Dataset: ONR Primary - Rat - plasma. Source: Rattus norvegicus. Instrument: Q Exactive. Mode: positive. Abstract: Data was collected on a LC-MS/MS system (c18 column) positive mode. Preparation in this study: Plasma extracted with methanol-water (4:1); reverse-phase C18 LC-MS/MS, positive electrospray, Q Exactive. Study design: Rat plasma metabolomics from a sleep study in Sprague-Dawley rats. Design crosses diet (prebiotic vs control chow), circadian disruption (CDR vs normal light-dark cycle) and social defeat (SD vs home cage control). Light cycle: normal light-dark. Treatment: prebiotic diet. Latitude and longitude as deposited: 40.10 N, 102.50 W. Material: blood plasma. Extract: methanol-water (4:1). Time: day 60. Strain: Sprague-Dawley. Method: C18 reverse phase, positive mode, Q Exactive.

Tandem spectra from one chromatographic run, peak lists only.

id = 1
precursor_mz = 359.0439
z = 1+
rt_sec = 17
62.9821=1078,132.0032=973,138.0524=449,191.0403=622,199.9905=1914,204.0243=1306,226.0062=443,255.0328=810,257.0483=792,269.0482=5600
287.0587=1616,301.0379=1273,315.0532=543,359.0438=9999
END

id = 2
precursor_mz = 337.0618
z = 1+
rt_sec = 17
132.0031=1808,138.0526=731,146.0188=597,164.0294=427,175.0453=967,178.0085=557,203.0765=1473,204.0243=2788,217.0561=669,221.0875=626
233.0507=582,247.0663=690,279.0559=1709,337.0615=9999
END

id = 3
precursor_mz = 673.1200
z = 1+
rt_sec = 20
199.9905=709,203.0769=255,204.0244=1194,217.0551=211,221.0870=225,315.0791=6738,316.0827=232,337.0617=9999,381.0253=3034,673.1171=237
END

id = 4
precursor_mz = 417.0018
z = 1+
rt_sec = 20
80.9479=1387,132.9875=446,135.0032=349,162.8914=331,173.8620=438,184.0829=345,191.0405=734,199.9910=3354,226.0443=567,255.0331=657
337.0340=499,359.0454=510,381.0264=9999,381.0745=607
END

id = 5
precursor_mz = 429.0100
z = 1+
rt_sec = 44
76.8951=576,136.0617=1258,152.0166=574,154.0460=638,225.0534=959,243.0653=1224,269.0444=939,278.0228=616,287.0538=4904,305.0651=737
323.9962=633,331.0450=9999
END

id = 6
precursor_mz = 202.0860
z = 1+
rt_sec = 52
156.0810=1970,184.0756=9999,185.0788=211,202.0863=4282
END

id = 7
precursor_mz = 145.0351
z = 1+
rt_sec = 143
84.9597=1135,97.0076=1017,102.9702=261,121.9660=299,122.0192=9999
END

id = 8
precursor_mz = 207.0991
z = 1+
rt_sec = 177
54.0708=624,84.9597=9999,102.9701=864,120.9808=828,143.9967=2605,149.0604=704,207.0989=3960
END

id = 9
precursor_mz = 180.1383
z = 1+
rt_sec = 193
56.9652=9237,72.9374=407,97.9913=3596,109.0522=375,116.0018=3498,116.9720=3154,121.1012=328,134.0124=3403,135.0078=296,139.9881=496
148.9619=312,155.9741=358,156.9698=1012,180.1382=9999
END

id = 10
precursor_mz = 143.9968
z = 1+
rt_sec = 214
60.9581=215,79.0180=260,84.9598=7626,97.0076=2389,102.9702=2185,120.0236=5654,120.9648=216,120.9807=1124,121.9661=616,122.0191=9999
134.0118=222
END

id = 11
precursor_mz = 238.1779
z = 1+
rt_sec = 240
63.9837=292,69.0450=2900,95.0854=378,139.1792=334,238.1777=9999
END

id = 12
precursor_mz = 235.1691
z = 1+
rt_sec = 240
69.0450=9999,111.0895=975,172.9518=1057,184.9185=1246
END

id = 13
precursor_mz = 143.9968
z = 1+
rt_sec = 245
56.9652=297,60.9580=632,79.0181=972,84.9598=7768,88.0231=559,97.0075=2246,102.9702=2334,120.0236=5390,120.9649=223,120.9806=1103
121.9659=1252,122.0192=9999
END

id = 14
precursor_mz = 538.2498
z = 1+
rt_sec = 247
67.0260=439,92.0564=484,108.0993=554,119.1028=494,148.0038=9999,395.2559=1199,413.2666=1958,484.2503=720,502.2607=814
END

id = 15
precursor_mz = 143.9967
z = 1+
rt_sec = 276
56.9652=317,60.9580=331,62.9294=1182,79.0179=1072,84.9598=8329,88.0228=714,97.0076=2066,102.9702=1981,103.9554=335,120.0236=4106
120.9647=307,120.9808=717,121.9661=5405,122.0192=9999
END

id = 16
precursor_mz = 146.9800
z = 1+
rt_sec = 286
64.9276=1839,102.9891=323,105.0700=309,105.9538=840,119.0856=424,122.0196=732,123.0226=265,123.9643=9999,124.0148=2373,130.0289=215
END

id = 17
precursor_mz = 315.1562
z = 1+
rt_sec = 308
76.0637=698,85.1043=517,250.8344=610,315.1577=9999
END

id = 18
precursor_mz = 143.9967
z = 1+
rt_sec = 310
60.9580=560,62.9294=1680,79.0181=1204,84.9597=6122,88.0232=596,97.0075=1474,102.9703=1484,103.9556=1008,120.0236=2420,120.9651=1477
120.9803=496,121.9661=9999,122.0192=8935
END

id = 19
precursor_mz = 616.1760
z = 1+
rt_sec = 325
498.1486=2340,557.1619=5205,558.1679=766,616.1769=9999
END

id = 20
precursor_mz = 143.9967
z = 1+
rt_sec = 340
60.9580=955,61.9283=362,62.9295=2326,79.0180=2780,84.9597=5234,88.0231=991,97.0075=1089,102.9703=1266,103.9555=967,120.0236=2171
120.9648=1202,120.9807=680,121.9661=9999,122.0191=6747
END

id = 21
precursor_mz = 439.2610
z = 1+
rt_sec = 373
54.0085=369,64.9931=315,105.0698=9999,165.7973=390,223.1724=368,245.8491=374,269.1894=382,421.3100=509,439.2627=6161
END

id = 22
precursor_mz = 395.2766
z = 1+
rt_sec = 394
121.0954=437,201.7885=468,343.0391=473,358.4183=468,395.2769=9999
END

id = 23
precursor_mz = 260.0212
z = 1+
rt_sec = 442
86.0821=654,117.8428=663,129.0182=7426,131.9112=808,132.9583=1340,144.9584=1638,162.9690=1090,185.0807=882,219.0524=788,237.0056=9999
260.0222=1012
END

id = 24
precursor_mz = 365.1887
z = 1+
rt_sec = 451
66.0545=315,69.0702=497,72.9373=537,279.1026=1781,281.1190=3354,283.1355=1754,297.1133=782,299.1292=3410,301.1457=9999,302.1469=760
319.1565=9379,337.1672=738
END

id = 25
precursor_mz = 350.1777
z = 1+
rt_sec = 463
72.9374=541,90.9477=502,151.0218=337,305.1185=679,307.1351=5761,309.1504=9120,325.1470=1258,327.1616=9999,328.1631=513
END

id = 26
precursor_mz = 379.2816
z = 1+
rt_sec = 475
159.9377=690,228.7867=662,300.0262=691,333.1710=952,337.1707=2575,379.2821=9999
END

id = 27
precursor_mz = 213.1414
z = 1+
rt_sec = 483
88.0757=481,90.9032=1384,131.9297=3950,145.0427=314,148.9435=506,149.9403=9999,167.9502=537,172.9565=526,213.1415=925
END

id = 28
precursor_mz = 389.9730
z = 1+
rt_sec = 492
132.0032=8090,140.8499=731,146.0185=3974,149.8989=1031,204.9414=734,251.9921=790,253.0250=1239,273.9611=3379,279.0034=4514,291.9724=9999
301.9926=5956,321.9843=2863,345.9808=5893,389.9732=4201
END

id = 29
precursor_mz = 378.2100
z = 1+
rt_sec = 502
57.0363=588,181.0844=586,335.1648=4143,337.1821=9999,338.1877=566,353.1749=734,355.1935=5878,356.1951=781
END

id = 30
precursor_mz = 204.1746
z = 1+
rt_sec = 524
72.9373=538,90.9475=189,112.9667=481,113.9637=6899,130.9771=184,131.9742=3313,148.1120=188,154.9901=545,187.1479=159,204.1747=9999
END
